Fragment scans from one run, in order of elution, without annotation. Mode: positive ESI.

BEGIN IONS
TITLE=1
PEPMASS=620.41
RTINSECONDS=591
620.41 999
617.36 215
618.36 179
226.95 147
617.86 144
618.43 114
618.86 86
254.66 66
479.76 61
220.17 60
617.44 55
361.27 53
263.12 52
620.80 51
381.29 48
353.13 47
620.31 47
610.36 46
276.16 44
358.76 43
362.93 43
164.11 41
END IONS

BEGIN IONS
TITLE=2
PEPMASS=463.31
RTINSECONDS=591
463.31 999
226.95 131
103.96 96
349.31 95
408.09 93
318.47 88
206.55 86
439.88 86
463.22 86
403.89 80
270.25 78
214.27 73
347.84 73
218.90 71
242.29 71
461.23 71
460.19 66
83.65 65
243.07 63
344.04 63
346.79 63
382.81 63
END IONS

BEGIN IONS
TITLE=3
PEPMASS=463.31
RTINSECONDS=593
463.30 999
242.28 162
174.90 145
406.26 142
442.16 127
226.96 113
299.42 113
END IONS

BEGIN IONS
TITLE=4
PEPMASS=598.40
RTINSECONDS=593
598.40 999
226.96 174
596.59 133
538.32 111
596.63 89
598.24 89
221.11 83
481.78 83
598.30 83
144.08 81
430.94 79
566.87 79
596.42 79
492.55 75
595.92 75
596.32 73
END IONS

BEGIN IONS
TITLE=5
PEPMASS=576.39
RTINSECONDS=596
576.38 999
543.88 74
565.90 74
210.11 70
573.40 70
540.86 68
574.35 65
444.90 64
348.37 62
430.91 62
270.93 60
158.96 58
464.27 58
94.42 57
169.20 57
573.91 53
125.13 50
481.54 50
226.95 48
574.56 48
442.87 44
574.41 43
END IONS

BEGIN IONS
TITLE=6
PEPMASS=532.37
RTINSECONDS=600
532.36 999
530.53 358
226.95 111
529.37 67
232.13 63
529.57 59
465.22 58
460.32 54
530.38 54
231.16 52
453.78 50
525.31 47
236.87 45
528.37 44
529.31 44
177.11 41
208.90 40
293.11 40
329.25 40
526.30 40
158.96 39
136.12 38
END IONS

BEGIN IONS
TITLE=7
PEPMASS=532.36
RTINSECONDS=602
532.36 999
530.53 117
532.45 64
529.88 56
522.37 39
465.22 38
532.55 37
529.37 35
336.27 32
466.23 32
226.95 29
529.56 28
521.35 26
125.13 25
166.09 24
498.82 24
195.12 23
510.33 23
511.02 23
521.87 22
144.07 22
84.70 21
END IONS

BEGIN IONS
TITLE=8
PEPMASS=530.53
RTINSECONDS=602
530.52 999
177.11 611
328.21 599
395.23 494
226.96 482
351.20 482
188.10 447
254.30 447
178.12 435
239.18 435
329.23 435
396.74 435
425.35 435
530.35 435
521.87 423
530.40 423
432.42 411
441.34 353
528.55 306
END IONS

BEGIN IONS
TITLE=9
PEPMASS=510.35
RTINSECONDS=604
510.35 999
508.58 297
508.55 252
226.95 38
510.56 34
306.89 31
256.29 28
373.21 28
508.45 26
508.36 23
232.14 23
188.10 21
507.87 21
508.27 21
270.28 20
471.11 20
471.79 20
174.09 19
184.89 19
256.26 19
242.28 19
253.29 19
END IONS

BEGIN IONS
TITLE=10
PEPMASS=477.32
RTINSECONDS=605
477.32 999
475.34 87
475.09 67
153.06 58
475.22 58
256.30 55
474.82 54
477.51 53
474.29 52
365.19 50
474.46 50
475.38 50
366.19 46
272.94 40
END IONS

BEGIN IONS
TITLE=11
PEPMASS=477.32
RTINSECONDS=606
477.32 999
475.33 39
474.30 33
365.19 25
473.10 21
366.75 18
172.12 16
254.14 16
477.18 16
474.82 16
144.56 15
477.53 15
474.96 14
284.18 13
312.12 13
343.14 13
474.73 13
475.82 13
201.48 13
475.09 13
477.25 13
447.23 13
END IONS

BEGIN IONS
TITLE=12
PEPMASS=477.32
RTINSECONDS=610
477.32 999
475.32 253
153.05 224
175.95 126
475.10 123
188.10 121
226.95 118
305.18 118
106.97 115
440.26 109
340.96 106
341.80 106
444.83 106
195.09 103
294.89 103
121.02 100
242.28 95
439.13 89
474.12 77
END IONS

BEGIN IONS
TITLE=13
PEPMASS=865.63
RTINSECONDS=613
865.62 999
226.95 157
728.79 92
320.87 74
90.98 69
730.78 65
498.91 62
524.84 62
778.28 62
409.20 61
861.48 61
388.85 59
460.86 59
473.35 59
566.29 59
734.73 59
456.83 55
477.33 55
489.30 55
566.89 55
523.57 53
695.45 53
END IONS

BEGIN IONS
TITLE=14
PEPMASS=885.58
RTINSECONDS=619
495.30 999
494.57 546
413.26 351
496.30 289
495.56 275
414.27 112
411.48 89
413.34 66
885.57 57
158.96 55
496.58 51
497.31 46
497.60 44
END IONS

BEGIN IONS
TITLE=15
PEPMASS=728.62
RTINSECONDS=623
391.28 999
392.29 564
685.43 210
686.43 118
393.29 115
279.16 91
728.60 90
226.95 85
521.89 78
213.36 77
214.00 74
524.83 70
252.15 67
357.96 67
335.26 66
210.13 64
657.13 64
168.01 63
318.90 62
252.88 59
319.90 59
712.60 59
END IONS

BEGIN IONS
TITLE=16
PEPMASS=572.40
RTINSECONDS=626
572.39 999
400.24 217
202.12 140
348.14 75
220.13 70
248.13 65
288.12 59
401.25 59
266.14 58
226.95 54
249.13 53
512.38 52
530.55 52
570.85 51
148.04 49
351.53 48
507.80 47
235.13 46
235.57 44
482.77 44
525.17 43
203.09 42
END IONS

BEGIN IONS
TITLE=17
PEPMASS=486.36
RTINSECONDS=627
486.35 999
262.10 53
210.11 46
226.95 45
484.61 43
471.81 41
469.80 37
317.07 37
486.51 37
483.37 34
374.23 33
484.54 33
172.12 31
483.55 31
158.96 31
383.22 31
484.10 31
284.82 30
298.74 30
472.89 30
END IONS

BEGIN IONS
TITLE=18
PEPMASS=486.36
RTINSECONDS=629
486.36 999
374.23 66
226.95 57
375.23 44
483.57 31
402.91 30
414.16 30
483.53 28
172.11 28
448.08 28
396.41 27
244.11 26
283.10 25
355.17 25
END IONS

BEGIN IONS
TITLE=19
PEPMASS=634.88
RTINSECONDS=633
226.95 999
430.92 804
362.93 740
158.96 360
498.90 166
431.91 134
632.43 118
292.17 96
500.82 89
566.66 87
363.93 86
604.35 86
609.39 81
246.25 77
598.40 77
227.95 75
313.03 75
566.88 75
568.29 75
634.68 75
500.90 74
634.56 74
END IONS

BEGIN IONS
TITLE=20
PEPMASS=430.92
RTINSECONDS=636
226.95 999
158.96 217
431.28 129
184.89 66
362.93 66
431.18 61
90.98 48
294.94 47
320.86 46
226.92 45
127.11 44
391.29 43
186.13 41
391.10 41
429.23 40
END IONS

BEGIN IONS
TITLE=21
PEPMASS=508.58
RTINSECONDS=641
508.58 999
284.29 111
254.29 107
506.56 98
157.24 96
374.90 90
487.84 80
382.30 75
216.90 74
276.26 74
226.95 71
383.21 69
170.15 67
371.17 66
184.89 64
466.37 64
362.93 63
442.86 61
181.29 59
258.27 59
185.89 56
280.86 56
END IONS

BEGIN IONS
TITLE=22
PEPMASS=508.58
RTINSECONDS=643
508.58 999
285.30 124
226.95 119
492.55 115
144.38 97
371.17 91
97.91 87
490.50 87
270.32 84
284.33 84
471.37 82
381.82 78
372.26 74
374.89 74
195.06 72
217.11 70
270.72 70
453.79 70
483.95 70
268.32 68
282.32 68
302.18 68
END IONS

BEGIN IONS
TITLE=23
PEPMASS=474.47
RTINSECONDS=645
474.46 999
226.95 333
472.48 202
471.10 187
474.10 185
472.12 181
227.96 179
200.96 156
362.35 108
471.32 108
121.02 106
172.12 102
270.97 94
336.85 87
286.04 85
288.04 85
362.95 83
410.77 83
173.12 81
334.80 79
200.86 77
268.85 77
END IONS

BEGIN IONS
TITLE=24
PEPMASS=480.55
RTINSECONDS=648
480.55 999
243.95 23
480.45 23
441.30 19
477.33 19
478.53 16
473.31 13
270.86 12
440.58 12
226.95 12
478.09 11
372.14 11
158.97 10
225.00 10
419.27 10
174.94 10
293.09 10
175.95 10
279.16 10
442.27 10
480.83 10
223.13 9
END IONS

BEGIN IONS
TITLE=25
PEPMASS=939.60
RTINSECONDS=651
939.60 999
226.95 94
430.92 42
770.85 36
362.93 30
158.96 30
494.56 24
939.73 21
79.52 21
219.19 21
702.86 20
784.00 20
936.66 20
353.18 20
771.85 19
718.85 19
800.80 19
867.96 18
275.14 18
314.18 18
618.74 18
626.76 18
END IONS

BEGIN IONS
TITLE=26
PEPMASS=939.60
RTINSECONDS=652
939.60 999
226.95 22
661.41 19
939.74 14
937.58 13
939.49 12
242.93 12
939.82 12
939.90 12
639.42 11
662.40 10
130.87 9
875.73 9
750.41 8
935.61 8
318.33 8
634.86 8
799.81 8
158.97 8
448.29 8
527.31 8
219.10 7
END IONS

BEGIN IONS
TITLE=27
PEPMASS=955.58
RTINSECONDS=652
955.57 999
466.53 72
362.93 64
908.90 61
348.14 54
308.91 46
226.95 45
499.77 45
508.59 45
326.91 43
624.83 43
439.50 42
874.68 42
942.25 42
553.25 41
227.96 40
617.71 40
838.65 40
159.08 39
438.49 39
739.77 39
464.48 38
END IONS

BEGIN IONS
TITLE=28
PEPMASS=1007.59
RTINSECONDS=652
939.60 999
940.60 710
1007.58 238
941.61 161
1003.68 143
942.62 133
226.95 122
362.93 89
1004.68 84
634.88 72
944.65 72
962.59 67
438.51 66
481.55 66
770.86 64
566.89 62
939.77 60
509.56 59
940.83 59
1007.72 58
400.82 54
329.24 52
END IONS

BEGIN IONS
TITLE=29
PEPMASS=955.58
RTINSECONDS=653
955.57 999
226.95 144
729.30 59
495.57 39
563.24 39
430.92 38
438.50 34
620.29 32
362.93 32
466.54 30
860.78 30
955.97 29
564.23 28
243.95 28
909.49 27
362.71 26
227.96 25
304.97 25
327.16 24
449.18 24
572.45 24
363.93 23
END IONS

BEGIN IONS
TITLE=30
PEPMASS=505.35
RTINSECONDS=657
505.35 999
503.41 513
388.86 495
303.21 477
226.94 431
185.89 385
301.19 385
441.28 376
503.36 376
320.86 367
440.17 367
109.10 348
184.89 348
390.87 348
503.52 348
456.87 339
491.53 339
502.35 339
55.56 330
233.19 330
293.84 330
259.05 321
END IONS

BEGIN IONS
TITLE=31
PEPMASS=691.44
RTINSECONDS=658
691.44 999
251.09 332
269.10 221
233.08 173
689.48 161
226.95 142
631.42 140
205.09 112
158.96 102
187.07 96
691.78 92
52.80 86
556.75 80
252.09 79
628.44 75
689.53 75
234.08 72
189.09 66
620.40 66
271.12 64
322.33 64
107.10 61
END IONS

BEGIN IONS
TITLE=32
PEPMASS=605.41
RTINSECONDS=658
605.40 999
493.28 170
197.09 152
225.08 132
494.28 97
252.88 67
265.08 67
320.88 66
159.97 64
179.07 63
151.12 61
425.36 61
158.96 59
226.95 59
200.86 57
251.59 57
338.21 57
445.81 57
469.93 57
489.78 57
603.42 57
603.87 57
END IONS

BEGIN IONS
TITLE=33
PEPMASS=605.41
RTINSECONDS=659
605.40 999
603.40 140
225.07 126
207.06 81
493.28 78
226.95 77
545.37 72
179.07 64
473.82 57
433.25 56
197.08 54
300.91 49
436.97 49
322.13 48
386.94 48
605.77 47
226.08 46
402.81 46
377.21 45
427.33 45
494.28 45
603.49 44
END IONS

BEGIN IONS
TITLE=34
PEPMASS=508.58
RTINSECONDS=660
508.58 999
226.95 107
506.56 89
508.37 82
270.31 75
441.30 61
306.89 51
235.14 42
363.80 41
508.42 38
371.87 33
256.30 33
388.86 32
135.05 31
469.80 31
284.30 31
371.16 31
442.32 30
240.27 29
379.91 29
224.12 29
505.43 29
END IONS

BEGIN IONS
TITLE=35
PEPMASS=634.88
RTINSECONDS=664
226.95 999
430.91 999
362.93 975
498.91 398
158.96 380
431.92 290
294.93 261
634.51 213
632.50 175
200.95 155
631.47 155
634.88 135
461.61 107
634.92 105
494.56 100
632.45 97
602.66 96
185.13 92
388.87 92
634.74 92
566.89 90
263.13 88
END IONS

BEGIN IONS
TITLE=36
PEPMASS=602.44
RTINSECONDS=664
602.44 999
225.08 574
207.07 503
545.38 407
433.26 378
600.42 360
490.32 293
226.95 248
488.30 172
151.07 163
189.06 148
362.93 148
493.28 145
321.14 141
546.37 136
128.95 134
299.16 132
421.84 127
602.33 118
602.83 112
74.44 110
226.08 110
END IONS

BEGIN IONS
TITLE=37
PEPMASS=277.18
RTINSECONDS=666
277.18 999
277.14 315
236.05 209
256.06 122
252.14 108
275.16 93
194.01 89
171.97 87
259.11 85
229.08 83
142.12 75
151.96 73
277.23 73
259.13 72
181.96 68
257.07 60
254.06 58
END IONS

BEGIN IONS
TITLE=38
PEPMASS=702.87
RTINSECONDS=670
226.95 999
430.91 915
700.48 558
158.97 357
362.93 251
294.94 176
528.33 174
261.11 168
498.90 146
320.15 137
431.92 137
568.89 137
700.66 137
379.94 130
157.00 128
566.89 119
274.14 112
348.21 108
669.47 106
686.43 106
429.96 104
165.05 101
END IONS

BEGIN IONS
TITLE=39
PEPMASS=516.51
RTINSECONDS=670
516.51 999
407.24 386
405.85 296
242.93 218
255.13 193
278.97 193
270.32 185
190.99 177
226.95 173
516.35 173
227.95 169
243.95 164
213.02 156
388.85 152
401.88 152
408.24 144
463.30 144
295.11 136
514.54 136
513.42 119
514.40 107
END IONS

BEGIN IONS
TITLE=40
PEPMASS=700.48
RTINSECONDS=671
700.47 999
430.92 480
226.95 448
158.96 245
362.93 220
588.35 218
640.45 216
566.88 208
320.15 171
498.90 171
528.32 163
302.14 150
589.35 100
338.10 98
416.21 98
529.34 97
274.15 85
698.48 82
284.12 78
247.15 77
630.45 77
173.06 75
END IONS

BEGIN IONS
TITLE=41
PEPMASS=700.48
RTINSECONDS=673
700.48 999
430.91 489
226.95 384
498.90 152
566.89 116
528.33 111
362.93 106
640.45 97
431.92 84
641.46 84
158.96 77
320.15 69
416.20 64
274.14 42
588.35 41
284.13 40
228.14 37
445.26 37
529.33 36
238.12 35
228.96 33
363.95 32
END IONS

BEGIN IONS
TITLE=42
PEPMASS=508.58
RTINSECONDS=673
508.58 999
506.57 130
242.29 87
281.31 50
506.52 49
256.26 46
216.91 43
453.79 43
201.08 42
451.79 39
270.32 37
306.89 37
441.31 37
471.79 37
475.81 37
505.32 37
508.69 37
464.59 36
172.11 35
506.35 35
226.95 33
508.28 33
END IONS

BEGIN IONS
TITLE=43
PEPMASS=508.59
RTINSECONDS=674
508.58 999
490.54 131
506.58 121
256.26 109
207.96 76
252.87 74
226.96 63
270.13 59
256.30 57
508.33 55
245.20 53
505.33 53
441.30 52
506.53 52
472.24 51
282.82 50
500.61 50
494.52 49
310.32 47
502.24 46
508.47 46
273.99 45
END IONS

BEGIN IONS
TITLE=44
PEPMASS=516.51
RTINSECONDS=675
516.51 999
514.53 363
181.05 273
226.95 269
243.94 242
482.81 222
336.81 203
479.28 199
484.34 191
448.80 180
514.50 180
109.06 172
219.90 172
362.93 164
472.91 160
459.40 152
475.45 140
277.11 137
514.45 137
158.96 129
514.58 117
516.36 113
END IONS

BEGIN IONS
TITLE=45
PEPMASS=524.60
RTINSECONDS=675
522.60 999
524.60 111
END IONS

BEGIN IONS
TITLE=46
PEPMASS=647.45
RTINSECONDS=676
647.45 999
535.32 221
645.52 146
447.91 139
226.95 135
537.32 122
376.89 112
645.48 108
423.20 107
542.27 91
535.40 89
233.07 88
311.30 88
643.53 82
399.17 80
442.87 78
80.57 76
378.39 76
424.21 76
557.90 76
632.65 76
482.78 72
END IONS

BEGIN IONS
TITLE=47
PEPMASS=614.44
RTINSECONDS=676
614.44 999
502.31 139
252.88 99
612.60 92
503.32 91
122.10 62
372.19 62
151.09 60
175.95 57
226.96 57
507.58 57
577.87 57
294.95 56
391.20 56
430.92 56
576.38 56
614.55 56
249.12 55
371.15 53
524.84 53
158.96 52
321.17 52
END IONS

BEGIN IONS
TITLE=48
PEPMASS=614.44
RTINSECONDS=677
614.44 999
502.31 66
390.18 47
320.87 34
362.92 30
614.58 23
226.95 23
614.35 23
503.32 21
548.53 19
516.49 18
586.09 18
612.58 18
593.61 18
612.92 18
128.54 17
277.18 17
259.01 17
611.40 17
327.38 16
505.56 16
532.35 16
END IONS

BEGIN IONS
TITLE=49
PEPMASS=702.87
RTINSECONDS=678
430.91 999
226.95 932
700.47 771
362.92 490
158.97 310
498.90 307
294.94 305
566.88 228
702.48 226
431.91 162
641.46 160
376.17 141
634.88 129
699.48 129
642.47 122
588.36 120
118.53 116
528.33 110
566.49 110
622.44 102
640.45 95
299.00 91
END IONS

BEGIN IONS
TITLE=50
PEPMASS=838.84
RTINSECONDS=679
226.95 999
702.86 360
566.88 354
430.91 178
495.56 172
634.87 144
498.91 142
362.92 140
620.32 129
291.18 125
770.84 125
227.96 119
567.90 110
232.86 106
838.52 102
703.88 95
774.71 95
838.85 95
158.97 93
326.88 91
476.28 89
498.97 89
END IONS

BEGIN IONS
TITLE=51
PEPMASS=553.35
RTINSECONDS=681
497.28 999
498.29 289
441.22 125
499.29 113
550.62 94
553.35 57
226.95 55
551.63 55
340.36 48
385.16 47
515.30 45
END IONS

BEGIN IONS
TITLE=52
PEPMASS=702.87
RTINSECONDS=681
226.95 999
430.91 740
362.93 625
700.48 250
702.51 240
158.96 232
530.33 210
498.90 177
431.91 171
566.89 138
143.93 114
133.10 112
431.96 110
699.50 106
78.64 100
444.38 100
294.94 94
363.93 94
459.32 92
468.81 92
256.15 90
499.92 90
END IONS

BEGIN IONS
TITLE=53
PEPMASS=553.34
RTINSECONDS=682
497.28 999
498.28 348
551.61 194
340.35 161
550.64 113
254.29 105
550.60 92
452.53 70
312.34 69
226.96 64
499.18 62
287.20 61
534.59 60
464.54 58
271.32 54
500.39 54
261.04 52
551.36 52
553.47 52
494.55 50
242.28 49
431.92 49
END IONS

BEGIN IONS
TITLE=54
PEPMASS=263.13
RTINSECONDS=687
263.12 999
261.13 497
263.16 223
180.98 53
122.06 49
261.05 47
252.86 46
260.77 45
228.13 43
242.87 41
183.83 38
262.80 34
END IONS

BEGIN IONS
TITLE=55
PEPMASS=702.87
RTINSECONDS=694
430.91 999
226.95 539
498.90 270
362.93 260
566.89 192
158.96 180
634.88 136
431.92 100
294.94 99
702.86 99
495.57 70
432.91 61
430.98 60
568.90 57
699.54 52
702.49 52
401.96 51
635.87 49
345.16 49
494.56 49
665.90 48
499.90 45
END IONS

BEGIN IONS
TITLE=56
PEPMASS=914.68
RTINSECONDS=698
858.62 999
226.95 867
351.11 834
333.11 809
914.67 719
912.65 570
362.92 561
591.25 471
277.12 462
294.93 454
495.57 454
118.09 429
857.61 429
112.12 421
207.15 413
747.48 413
333.13 396
430.91 380
710.09 363
857.73 363
227.96 355
320.87 355
END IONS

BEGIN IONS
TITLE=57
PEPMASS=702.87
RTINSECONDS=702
430.92 999
226.95 524
566.89 423
362.93 318
498.90 206
158.97 159
431.92 123
432.92 94
634.88 93
635.43 81
699.48 76
700.00 70
702.56 66
700.55 65
147.06 63
363.93 61
494.56 60
698.47 60
700.60 59
633.43 58
640.46 56
702.87 50
END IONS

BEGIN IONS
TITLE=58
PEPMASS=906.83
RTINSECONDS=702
226.95 999
634.87 290
702.87 202
362.93 191
770.86 166
498.90 159
542.81 117
158.96 115
430.91 111
104.14 98
774.83 97
431.93 91
462.23 91
750.85 87
456.26 86
567.89 84
550.77 82
847.53 82
245.09 80
505.27 77
247.25 75
536.30 75
END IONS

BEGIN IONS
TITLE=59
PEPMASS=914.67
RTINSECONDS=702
857.61 999
351.11 500
914.67 488
362.93 430
333.10 383
226.95 354
800.52 349
858.61 343
447.90 325
745.49 308
912.67 302
570.39 296
306.11 285
407.19 285
911.58 285
689.41 279
158.97 273
220.14 273
259.10 273
289.12 273
839.88 273
333.15 267
END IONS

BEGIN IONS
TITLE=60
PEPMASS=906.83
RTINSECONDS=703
226.95 999
634.88 631
430.91 612
362.93 445
702.86 413
770.85 360
498.90 293
566.89 244
294.94 235
158.97 212
494.56 188
431.91 152
904.62 152
181.59 141
703.87 131
838.84 131
903.56 124
500.89 116
771.85 115
851.79 111
273.11 105
234.89 103
END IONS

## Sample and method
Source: Cyanobacteria
Mass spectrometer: maXis
Preparation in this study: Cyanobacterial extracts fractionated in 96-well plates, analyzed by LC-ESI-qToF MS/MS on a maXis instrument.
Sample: method: LC-ESI-qToF MS/MS, maXis
Dataset: Cyanobacteria
